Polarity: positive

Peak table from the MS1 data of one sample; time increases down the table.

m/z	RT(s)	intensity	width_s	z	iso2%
391.260	1029	2.0e1	4	-	-
959.498	1029	1.7e1	3	-	-
505.421	1029	1.6e1	4	-	-
839.640	1029	1.4e1	4	-	-
565.513	1030	5.0e1	5	-	-
539.497	1030	4.2e1	10	-	-
613.510	1030	4.2e1	4	-	-
687.605	1030	3.7e1	3	-	-
494.446	1030	3.1e1	8	-	-
725.630	1030	3.0e1	6	-	-
512.494	1030	5.0e1	6	-	-
520.451	1030	3.9e1	4	-	-
533.442	1030	3.3e1	2	-	-
750.697	1030	3.0e1	7	-	-
637.599	1031	6.0e1	5	-	-
679.637	1031	5.5e1	6	-	-
469.888	1031	3.4e1	5	-	-
727.665	1031	1.9e1	7	-	-
684.584	1032	5.5e1	17	-	-
487.333	1032	3.6e1	8	-	-
257.137	1032	1.6e1	5	-	-
655.559	1033	4.5e1	6	-	-
583.557	1033	3.8e1	4	-	-
518.431	1033	2.8e1	6	-	-
326.870	1033	2.3e1	10	-	-
628.543	1033	5.6e1	6	-	-
671.573	1033	4.9e1	6	-	-
563.495	1033	4.5e1	11	-	-
508.457	1033	3.4e1	4	-	-
766.679	1033	3.1e1	5	-	-
422.323	1033	3.0e1	6	-	-
751.636	1033	2.0e1	4	-	-
478.404	1033	1.5e1	6	-	-
540.520	1034	5.6e1	3	-	-
560.472	1034	5.2e1	3	-	-
443.313	1034	4.2e1	3	-	-
525.484	1034	3.3e1	9	-	-
530.808	1034	2.5e1	3	-	-
102.096	1034	2.2e1	10	-	-
639.492	1034	2.2e1	4	-	-
753.662	1034	1.9e1	5	-	-
706.645	1034	5.6e1	7	-	-
734.682	1034	5.5e1	5	-	-
631.535	1034	5.0e1	4	-	-
698.612	1034	4.2e1	5	-	-
598.578	1034	3.8e1	3	-	-
612.599	1034	3.8e1	4	-	-
570.436	1034	3.4e1	5	-	-
776.687	1034	3.3e1	3	-	-
532.447	1034	2.7e1	6	-	-
575.378	1034	2.5e1	6	-	-
505.425	1034	2.0e1	3	-	-
391.266	1034	1.8e1	3	-	-
588.505	1035	5.4e1	7	-	-
695.617	1035	4.7e1	5	-	-
586.495	1035	4.4e1	22	-	-
487.341	1035	4.2e1	6	-	-
697.594	1035	3.7e1	5	-	-
490.414	1035	2.2e1	5	-	-
170.101	1035	1.5e1	5	-	-
565.507	1035	5.4e1	4	-	-
413.245	1035	4.8e1	8	-	-
544.450	1035	3.1e1	6	-	-
186.149	1035	2.5e1	2	-	-
527.510	1035	1.5e1	3	-	-
304.963	1036	2.9e1	12	-	-
442.275	1036	5.4e1	7	-	-
546.474	1036	3.8e1	21	-	-
561.474	1036	3.6e1	7	-	-
399.300	1036	3.6e1	5	-	-
102.134	1036	3.5e1	19	-	-
715.630	1036	2.9e1	4	-	-
558.469	1036	2.9e1	5	-	-
304.971	1036	2.9e1	5	-	-
514.494	1036	2.2e1	6	-	-
634.837	1036	2.0e1	17	-	-
839.623	1036	2.0e1	6	-	-
197.977	1036	1.7e1	3	-	-
569.535	1037	4.5e1	6	-	-
696.619	1037	4.4e1	3	-	-
362.912	1037	4.0e1	11	-	-
542.516	1037	3.3e1	3	-	-
498.473	1037	2.9e1	4	-	-
537.876	1037	2.3e1	8	-	-
569.795	1037	1.5e1	4	-	-
579.520	1037	5.9e1	9	-	-
548.477	1037	5.6e1	8	-	-
776.489	1037	4.1e1	6	-	-
611.585	1037	4.0e1	5	-	-
520.450	1037	3.3e1	4	-	-
182.185	1037	2.8e1	5	-	-
725.637	1037	2.6e1	4	-	-
670.583	1038	5.5e1	3	-	-
686.468	1038	5.0e1	6	-	-
705.607	1038	4.1e1	3	-	-
573.471	1038	3.5e1	3	-	-
723.628	1038	3.5e1	9	-	-
740.647	1038	3.3e1	6	-	-
217.104	1038	1.8e1	6	-	-
524.485	1038	5.8e1	18	-	-
273.160	1038	5.5e1	16	-	-
687.615	1038	4.4e1	4	-	-
683.585	1038	4.0e1	6	-	-
722.665	1039	3.9e1	4	-	-
721.633	1039	3.3e1	5	-	-
718.649	1039	5.6e1	11	-	-
675.609	1039	5.0e1	6	-	-
522.463	1039	4.2e1	6	-	-
597.574	1039	3.7e1	6	-	-
569.555	1039	3.6e1	4	-	-
530.432	1039	2.5e1	5	-	-
798.671	1039	1.7e1	4	-	-
454.417	1039	1.2e1	5	-	-
136.024	1039	1.2e1	5	-	-
667.547	1040	3.9e1	6	-	-
641.540	1040	3.7e1	6	-	-
512.485	1040	3.6e1	9	1	-
482.439	1040	2.9e1	5	-	-
498.866	1040	2.3e1	6	-	-
525.496	1040	3.1e1	7	-	-
186.145	1040	2.0e1	5	-	-
673.843	1040	1.6e1	4	-	-
601.498	1041	4.5e1	6	-	-
469.901	1041	4.4e1	15	-	-
443.305	1041	3.9e1	7	-	-
701.617	1041	3.9e1	12	-	-
717.637	1041	3.6e1	2	-	-
749.663	1041	3.1e1	4	-	-
401.922	1041	3.0e1	4	-	-
566.852	1041	2.8e1	16	-	-
525.480	1041	2.4e1	6	-	-
365.869	1041	2.0e1	5	-	-
526.502	1041	4.8e1	7	-	-
551.498	1041	4.8e1	12	-	-
726.622	1041	4.4e1	3	-	-
643.545	1041	4.3e1	3	-	-
362.909	1041	4.1e1	6	-	-
455.290	1041	3.0e1	7	-	-
478.403	1041	1.6e1	5	-	-
659.564	1042	5.9e1	4	-	-
413.250	1042	4.4e1	5	-	-
671.565	1042	4.2e1	5	-	-
712.623	1042	3.7e1	13	-	-
656.562	1042	5.0e1	9	-	-
577.511	1042	4.7e1	4	-	-
714.622	1042	4.5e1	8	-	-
555.545	1042	3.2e1	6	-	-
750.479	1042	2.9e1	3	-	-
545.444	1042	2.4e1	4	-	-
480.424	1042	1.7e1	4	-	-
769.647	1042	1.7e1	4	-	-
504.420	1042	1.6e1	4	-	-
706.657	1043	5.1e1	5	-	-
567.536	1043	4.5e1	3	-	-
600.503	1043	4.0e1	6	-	-
728.633	1043	3.8e1	6	-	-
496.448	1043	3.6e1	9	-	-
575.493	1043	3.6e1	5	-	-
555.534	1043	3.2e1	7	-	-
442.283	1043	3.0e1	6	-	-
756.670	1043	2.8e1	4	-	-
215.120	1043	2.8e1	7	-	-
492.431	1043	2.5e1	12	-	-
530.812	1043	1.5e1	6	-	-
565.511	1043	5.8e1	4	-	-
647.577	1043	5.7e1	3	-	-
1021.556	1043	3.8e1	3	-	-
399.290	1043	3.2e1	4	-	-
528.507	1043	2.5e1	3	-	-
633.557	1044	5.5e1	6	-	-
577.500	1044	5.2e1	9	-	-
685.591	1044	4.1e1	4	-	-
259.144	1044	1.2e1	4	-	-
657.562	1044	5.0e1	6	-	-
522.473	1044	4.7e1	5	-	-
724.624	1044	4.1e1	5	-	-
542.534	1044	3.2e1	7	-	-
547.458	1045	3.5e1	9	-	-
304.966	1045	3.0e1	4	-	-
103.963	1045	2.2e1	11	-	-
393.292	1045	1.0e1	4	-	-
720.628	1045	5.4e1	4	-	-
629.530	1045	5.2e1	19	-	-
574.483	1045	5.0e1	6	-	-
556.548	1045	3.9e1	4	-	-
667.533	1045	2.9e1	5	-	-
713.608	1045	2.5e1	5	-	-
489.397	1045	1.1e1	5	-	-
523.471	1046	3.6e1	13	-	-
762.670	1046	3.5e1	4	-	-
785.641	1046	1.2e1	5	-	-
548.488	1046	5.0e1	5	-	-
586.490	1046	4.2e1	6	-	-
496.461	1046	3.4e1	8	-	-
506.434	1046	2.9e1	7	-	-
612.589	1046	2.9e1	5	-	-
603.510	1047	5.3e1	2	-	-
614.513	1047	4.8e1	3	-	-
691.358	1047	4.2e1	3	-	-
572.482	1047	3.9e1	6	-	-
535.461	1047	2.9e1	10	-	-
1023.568	1047	1.6e1	7	-	-
617.524	1047	5.6e1	5	-	-
673.588	1047	5.5e1	14	-	-
589.502	1047	5.1e1	8	-	-
587.490	1047	4.1e1	12	-	-
569.548	1047	3.8e1	3	-	-
715.602	1047	3.7e1	5	-	-
519.427	1047	2.2e1	6	-	-
236.966	1047	1.4e1	7	-	-
574.491	1048	5.6e1	12	-	-
273.159	1048	5.0e1	9	-	-
657.557	1048	4.2e1	12	-	-
583.559	1048	4.1e1	4	-	-
703.617	1048	3.5e1	3	-	-
570.439	1048	2.9e1	7	-	-
102.131	1048	2.8e1	4	-	-
531.429	1048	2.6e1	5	-	-
615.516	1048	5.2e1	15	-	-
469.893	1048	3.9e1	4	-	-
751.650	1048	3.1e1	6	-	-
491.413	1048	1.0e1	5	-	-
686.588	1049	5.9e1	9	-	-
722.652	1049	5.5e1	6	-	-
671.573	1049	4.0e1	5	-	-
401.918	1049	3.3e1	6	-	-
757.665	1049	1.8e1	4	-	-
326.860	1049	1.5e1	4	-	-
718.638	1049	5.3e1	4	-	-
522.468	1049	5.1e1	3	-	-
563.492	1049	4.4e1	8	-	-
733.646	1049	3.3e1	4	-	-
569.422	1049	1.7e1	7	-	-
567.519	1050	5.2e1	9	-	-
668.591	1050	5.1e1	3	-	-
746.666	1050	4.6e1	8	-	-
532.453	1050	4.6e1	13	-	-
585.462	1050	3.4e1	5	-	-
527.506	1050	2.1e1	6	-	-
1022.578	1050	4.1e1	8	-	-
653.520	1050	3.7e1	3	-	-
556.537	1050	3.6e1	4	-	-
506.445	1050	3.1e1	4	-	-
399.292	1050	1.6e1	3	-	-
581.540	1051	5.8e1	8	-	-
430.897	1051	5.4e1	4	-	-
656.572	1051	4.8e1	3	-	-
696.602	1051	4.7e1	6	-	-
362.916	1051	4.2e1	12	-	-
613.497	1051	3.8e1	5	-	-
413.247	1051	3.7e1	4	-	-
520.455	1051	3.2e1	7	-	-
665.609	1051	5.9e1	3	-	-
670.581	1051	5.6e1	4	-	-
591.522	1051	5.6e1	3	-	-
657.546	1051	5.2e1	5	-	-
589.505	1051	5.2e1	6	-	-
744.653	1051	4.5e1	6	-	-
766.664	1051	2.7e1	4	-	-
537.884	1051	2.5e1	5	-	-
605.866	1051	2.4e1	3	-	-
495.446	1051	1.7e1	7	-	-
365.866	1051	1.6e1	6	-	-
569.813	1051	1.4e1	4	-	-
710.611	1052	5.7e1	5	-	-
730.656	1052	4.6e1	4	-	-
701.629	1052	3.6e1	3	-	-
525.487	1052	3.6e1	9	-	-
541.528	1052	2.8e1	11	-	-
102.095	1052	2.6e1	10	-	-
705.793	1052	1.5e1	4	-	-
577.513	1052	5.9e1	8	-	-
643.550	1052	5.4e1	7	-	-
714.636	1052	4.9e1	3	-	-
542.529	1052	3.0e1	7	-	-
146.985	1052	2.7e1	4	-	-
756.696	1052	2.4e1	3	-	-
675.605	1053	5.6e1	4	-	-
716.635	1053	5.0e1	4	-	-
500.491	1053	1.7e1	5	-	-
551.491	1053	5.0e1	9	-	-
563.489	1053	5.0e1	3	-	-
600.504	1053	4.9e1	4	-	-
687.595	1053	4.8e1	4	-	-
575.489	1053	4.5e1	3	-	-
549.475	1053	3.5e1	5	-	-
640.626	1053	3.2e1	4	-	-
530.801	1053	1.5e1	4	-	-
1021.567	1054	5.8e1	8	-	-
603.517	1054	5.6e1	4	-	-
728.623	1054	4.4e1	6	-	-
510.472	1054	4.2e1	5	-	-
559.465	1054	3.9e1	8	-	-
480.419	1054	2.1e1	5	-	-
1222.669	1054	1.5e1	5	-	-
669.563	1054	3.6e1	5	-	-
727.616	1054	2.7e1	4	-	-
492.423	1054	1.9e1	5	-	-
359.225	1054	1.4e1	4	-	-
673.584	1055	4.9e1	4	-	-
508.450	1055	3.5e1	5	-	-
653.627	1055	3.3e1	5	-	-
498.480	1055	2.6e1	2	-	-
528.520	1055	2.5e1	8	-	-
645.556	1055	4.8e1	3	-	-
591.530	1055	4.4e1	4	-	-
601.489	1055	3.8e1	6	-	-
182.191	1055	3.4e1	10	-	-
469.904	1056	5.2e1	8	-	-
629.537	1056	4.7e1	6	-	-
186.151	1056	3.9e1	5	-	-
546.460	1056	3.4e1	6	-	-
573.471	1056	3.4e1	9	-	-
637.804	1056	1.3e1	4	-	-
105.961	1056	5.8e1	3	-	-
605.523	1056	5.0e1	4	-	-
129.992	1056	4.8e1	30	-	-
102.134	1056	4.5e1	8	-	-
100.120	1056	4.4e1	3	-	-
229.137	1056	3.1e1	6	-	-
186.148	1056	3.1e1	7	-	-
751.682	1056	2.3e1	4	-	-
531.428	1056	2.1e1	5	-	-
737.656	1057	4.2e1	5	-	-
197.970	1057	2.2e1	5	-	-
763.658	1057	2.2e1	8	-	-
503.391	1057	1.7e1	3	-	-
683.581	1057	4.5e1	4	-	-
823.491	1057	1.9e1	3	-	-
427.286	1057	1.8e1	4	-	-
709.633	1058	3.6e1	4	-	-
841.732	1058	3.5e1	4	-	-
530.808	1058	3.4e1	6	-	-
547.473	1058	2.6e1	3	-	-
970.640	1058	1.9e1	6	-	-
748.649	1059	4.7e1	6	-	-
574.498	1059	4.6e1	5	-	-
641.528	1059	3.6e1	7	-	-
752.678	1059	3.5e1	5	-	-
693.551	1059	3.3e1	4	-	-
562.492	1059	5.2e1	2	-	-
541.509	1059	2.6e1	4	-	-
903.662	1059	2.3e1	7	-	-
523.466	1059	2.1e1	4	-	-
673.850	1060	5.9e1	6	-	-
401.920	1060	5.1e1	7	-	-
696.610	1060	5.0e1	9	-	-
565.508	1060	4.4e1	5	-	-
764.679	1060	4.1e1	6	1	-
711.613	1060	4.1e1	5	-	-
1210.625	1060	3.4e1	10	-	-
1045.691	1060	2.6e1	5	-	-
739.648	1060	2.5e1	5	-	-
567.858	1060	2.3e1	4	-	-
787.627	1060	2.3e1	9	-	-
977.692	1060	2.2e1	6	-	-
1518.566	1060	1.7e1	3	-	-
809.800	1060	5.7e1	11	-	-
538.506	1060	5.5e1	6	-	-
724.649	1060	5.5e1	7	-	-
666.772	1060	4.4e1	3	-	-
273.162	1060	3.9e1	11	-	-
909.714	1060	3.0e1	9	-	-
735.703	1060	2.6e1	5	-	-
804.748	1060	1.7e1	4	-	-
1178.671	1061	5.2e1	6	-	-
689.621	1061	4.4e1	6	-	-
1346.579	1061	3.0e1	4	-	-
520.458	1061	2.2e1	2	-	-
102.100	1061	2.1e1	4	-	-
870.716	1061	5.9e1	8	-	-
1074.658	1061	4.4e1	7	-	-
738.642	1061	4.3e1	3	-	-
1006.679	1061	4.1e1	7	-	-
725.636	1061	3.8e1	4	-	-
1382.616	1061	3.1e1	7	-	-
537.477	1061	2.4e1	2	-	-
1482.518	1061	2.3e1	2	-	-
628.530	1062	4.5e1	7	-	-
1081.737	1062	4.1e1	7	-	-
1013.749	1062	3.9e1	4	-	-
546.473	1062	2.6e1	6	-	-
767.688	1062	2.3e1	5	-	-
1414.533	1062	2.2e1	4	-	-
1550.521	1062	1.9e1	5	-	-
508.895	1062	1.7e1	6	-	-
673.836	1062	5.7e1	3	-	-
615.511	1062	5.1e1	6	-	-
703.820	1062	2.8e1	7	-	-
242.917	1062	2.7e1	6	-	-
585.454	1062	2.5e1	8	-	-
699.611	1062	2.4e1	4	-	-
1178.690	1063	5.5e1	6	-	-
591.529	1063	5.4e1	5	-	-
659.585	1063	4.7e1	5	-	-
536.475	1063	4.4e1	4	-	-
1149.701	1063	2.8e1	4	-	-
650.810	1063	1.9e1	4	-	-
544.447	1063	1.7e1	6	-	-
623.572	1063	5.9e1	3	-	-
